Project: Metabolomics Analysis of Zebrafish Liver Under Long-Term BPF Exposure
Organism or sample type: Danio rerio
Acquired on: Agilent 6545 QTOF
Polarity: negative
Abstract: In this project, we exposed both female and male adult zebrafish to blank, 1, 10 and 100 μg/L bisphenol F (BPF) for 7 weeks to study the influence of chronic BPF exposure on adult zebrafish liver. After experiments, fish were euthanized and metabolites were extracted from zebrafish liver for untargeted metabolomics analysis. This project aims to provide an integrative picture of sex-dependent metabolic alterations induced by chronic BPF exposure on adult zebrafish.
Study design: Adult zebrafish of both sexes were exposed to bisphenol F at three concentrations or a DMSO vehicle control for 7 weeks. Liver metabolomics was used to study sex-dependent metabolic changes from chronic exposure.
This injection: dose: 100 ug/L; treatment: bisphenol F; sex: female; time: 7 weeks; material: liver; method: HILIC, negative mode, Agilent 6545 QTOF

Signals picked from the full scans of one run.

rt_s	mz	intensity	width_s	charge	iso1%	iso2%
11	119.0	1.2e4	6	-	-	-
39	249.0	5.2e4	27	-	-	-
39	84.0	6.3e2	26	-	-	-
39	143.1	5.6e2	21	-	-	-
39	97.0	5.0e2	25	-	-	-
40	89.0	5.3e2	16	-	-	-
41	169.1	6.6e2	16	-	-	-
43	336.9	6.5e2	14	-	-	-
45	101.1	4.5e2	18	-	-	-
46	116.9	1.5e3	18	-	-	-
46	208.9	5.3e2	14	-	-	-
47	166.1	2.8e3	20	-	-	-
47	173.0	2.0e3	15	-	-	-
48	171.0	5.6e2	16	-	-	-
48	272.9	4.8e2	14	-	-	-
48	258.9	4.2e2	14	-	-	-
49	96.0	7.4e2	28	-	-	-
49	115.1	6.2e2	39	-	-	-
50	104.0	8.9e2	18	-	-	-
50	83.0	6.0e2	19	-	-	-
50	136.0	4.1e2	19	-	-	-
53	250.0	8.0e2	26	-	-	-
54	865.5	6.1e4	4	1	41	11
54	509.3	5.9e4	5	1	22	4
54	489.3	1.9e3	6	1	33	-
54	507.3	1.3e3	6	-	-	-
54	525.3	5.3e2	7	-	-	-
54	381.2	4.1e2	6	-	-	-
55	283.3	1.7e4	3	-	-	-
55	325.2	1.5e4	6	1	15	4
55	339.2	8.7e3	6	1	16	4
55	473.3	5.9e3	6	1	26	-
55	265.1	2.8e3	6	-	-	-
55	747.5	2.0e3	6	1	33	-
55	773.5	2.0e3	6	1	37	-
55	590.4	1.4e3	6	-	-	-
55	337.2	9.5e2	5	-	-	-
55	771.5	7.7e2	5	-	-	-
55	383.4	7.0e2	6	-	-	-
55	355.3	6.9e2	4	-	-	-
55	465.3	6.8e2	5	-	-	-
55	279.2	6.5e2	9	-	-	-
55	745.5	4.7e2	5	-	-	-
56	311.2	1.6e4	7	1	15	4
56	297.2	5.0e3	7	1	16	-
56	321.2	4.3e3	7	1	15	-
56	719.5	1.2e3	6	1	47	-
56	315.1	1.1e3	5	-	-	-
56	434.2	1.0e3	8	-	-	-
56	591.4	9.0e2	8	-	-	-
56	535.3	6.6e2	7	-	-	-
56	408.2	6.5e2	5	-	-	-
56	261.0	6.1e2	6	-	-	-
56	369.3	5.1e2	5	-	-	-
56	388.2	4.5e2	6	-	-	-
56	298.0	4.2e2	7	-	-	-
57	327.2	1.2e5	6	1	17	11
57	301.2	1.4e4	3	1	20	-
57	605.4	1.0e4	6	1	30	6
57	362.2	1.7e3	6	-	-	-
57	331.3	1.3e3	7	-	-	-
57	229.1	1.2e3	5	-	-	-
57	269.2	9.6e2	4	-	-	-
57	337.3	5.0e2	6	-	-	-
57	524.3	4.4e2	4	-	-	-
58	255.2	2.3e5	6	1	11	1
58	281.3	7.2e4	5	1	14	-
58	883.5	5.7e4	5	1	36	-
58	279.2	4.0e4	6	1	14	-
58	881.5	3.9e4	5	1	36	-
58	885.6	2.8e4	5	1	33	8
58	834.5	2.8e4	5	1	38	14
58	284.3	1.5e4	5	1	9	-
58	806.5	1.3e4	5	1	38	19
58	855.5	7.9e3	5	1	42	-
58	857.5	6.1e3	5	1	44	30
58	303.2	4.6e3	7	1	19	26
58	879.5	4.6e3	5	1	44	-
58	909.6	2.8e3	6	1	43	-
58	907.5	2.3e3	6	1	52	-
58	454.2	1.9e3	5	1	25	-
58	911.6	1.5e3	6	-	-	-
58	832.5	1.5e3	6	1	80	-
58	307.3	1.3e3	6	-	-	-
58	905.5	1.3e3	6	1	55	-
58	820.5	9.5e2	6	-	-	-
58	869.5	8.1e2	9	-	-	-
58	903.5	7.2e2	5	-	-	-
58	311.3	6.8e2	6	-	-	-
58	267.2	6.1e2	9	-	-	-
58	309.2	5.8e2	9	-	-	-
58	929.5	4.2e2	4	-	-	-
58	459.3	4.0e2	5	-	-	-
59	253.2	3.0e3	7	1	17	-
59	227.2	2.4e3	8	1	14	-
59	277.2	1.7e3	5	1	16	-
59	269.1	7.7e2	7	-	-	-
59	297.2	7.5e2	6	-	-	-
59	621.4	5.9e2	7	-	-	-
59	299.3	5.8e2	8	-	-	-
59	555.3	5.7e2	5	-	-	-
59	129.1	4.7e2	4	-	-	-
59	125.9	4.3e2	6	-	-	-
60	293.2	6.3e4	5	1	12	2
60	355.1	1.5e4	6	1	15	2
60	654.3	9.0e2	6	-	-	-
60	236.1	7.2e2	6	-	-	-
60	241.2	7.1e2	8	-	-	-
60	271.2	5.9e2	8	-	-	-
61	515.3	2.4e4	6	1	21	5
61	429.4	1.2e4	5	1	26	4
61	309.2	2.7e3	6	1	23	-
61	697.3	1.9e3	4	-	-	-
61	312.3	1.6e3	6	-	-	-
61	535.5	9.1e2	5	-	-	-
61	513.3	6.9e2	4	-	-	-
61	445.4	5.2e2	4	-	-	-
62	788.5	8.4e3	7	1	40	-
62	786.5	4.1e3	7	1	40	-
62	896.6	1.3e3	5	1	56	-
62	776.5	9.4e2	8	1	58	-
62	199.2	9.4e2	9	-	-	-
62	536.5	7.9e2	5	-	-	-
62	248.1	5.2e2	6	-	-	-
63	762.5	2.9e4	7	1	34	-
63	790.5	2.1e4	7	1	35	16
63	764.5	8.8e3	7	1	31	16
63	822.6	2.0e3	4	-	-	-
63	746.5	1.6e3	9	-	-	-
63	760.5	6.7e2	7	1	46	-
63	253.2	6.4e2	12	-	-	-
63	101.1	4.0e2	12	-	-	-
64	736.5	2.8e3	7	1	46	27
64	876.6	2.6e3	7	1	48	-
64	938.6	1.9e3	7	1	56	-
64	920.6	1.5e3	8	1	48	-
64	239.1	1.3e3	7	-	-	-
64	918.6	1.1e3	8	1	50	-
64	916.6	1.1e3	7	1	44	-
64	814.5	1.0e3	8	1	46	-
64	716.5	5.9e2	7	-	-	-
64	205.2	4.0e2	5	-	-	-
65	866.6	2.9e5	7	1	43	19
65	892.6	4.4e4	7	1	39	-
65	894.6	2.7e4	6	1	34	12
65	890.6	2.4e4	7	1	39	-
65	850.6	1.6e4	7	1	39	-
65	844.6	1.3e4	6	1	35	-
65	157.1	1.2e4	6	1	8	-
65	864.5	6.7e3	8	1	41	-
65	848.6	4.5e3	7	1	34	-
65	880.6	2.5e3	8	1	53	-
65	912.5	2.4e3	7	1	51	-
65	816.5	2.1e3	9	1	46	-
65	878.6	2.0e3	7	1	43	-
65	824.5	1.8e3	8	1	45	-
65	940.6	1.6e3	8	1	45	-
65	914.6	1.5e3	7	1	42	-
65	874.6	1.5e3	7	1	46	-
65	888.5	1.1e3	8	1	56	-
65	828.6	1.1e3	8	1	47	-
65	834.6	1.1e3	7	1	40	-
65	826.6	9.5e2	8	1	53	-
65	830.6	8.0e2	8	1	55	-
65	832.6	5.1e2	7	-	-	-
65	545.3	4.8e2	7	-	-	-
66	820.6	1.0e5	7	1	35	6
66	818.6	2.9e4	7	1	36	-
66	840.5	2.3e4	7	1	37	-
66	846.6	1.0e4	6	1	33	7
66	842.6	9.7e3	7	1	31	-
66	171.1	7.0e3	6	1	9	-
66	804.6	6.0e3	7	1	34	18
66	802.6	1.8e3	8	1	48	-
66	794.6	1.2e3	8	1	43	-
66	832.6	7.1e2	9	-	-	-
66	838.5	4.5e2	13	-	-	-
67	143.1	2.3e3	4	-	-	-
67	879.6	7.0e2	9	-	-	-
68	165.0	1.6e3	6	-	-	-
68	529.3	1.3e3	10	1	36	-
69	531.3	2.7e5	8	1	21	4
69	183.0	8.2e2	13	-	-	-
70	113.0	2.0e4	5	-	-	-
70	69.0	2.9e3	5	-	-	-
70	114.9	1.5e3	12	-	-	-
70	498.3	1.4e3	8	1	32	-
71	220.1	7.4e2	8	-	-	-
72	185.0	3.5e3	8	-	-	-
72	129.1	1.1e3	6	-	-	-
72	173.0	3.5e3	12	-	-	-
72	763.6	3.3e3	8	1	40	12
73	129.1	3.8e3	7	-	-	-
73	568.3	9.7e2	7	-	-	-
73	262.1	5.0e2	4	-	-	-
73	93.0	4.1e2	17	-	-	-
74	619.3	2.0e3	5	1	29	-
74	617.3	1.5e3	5	1	27	-
74	597.3	1.4e3	5	-	-	-
74	599.3	1.3e3	6	-	-	-
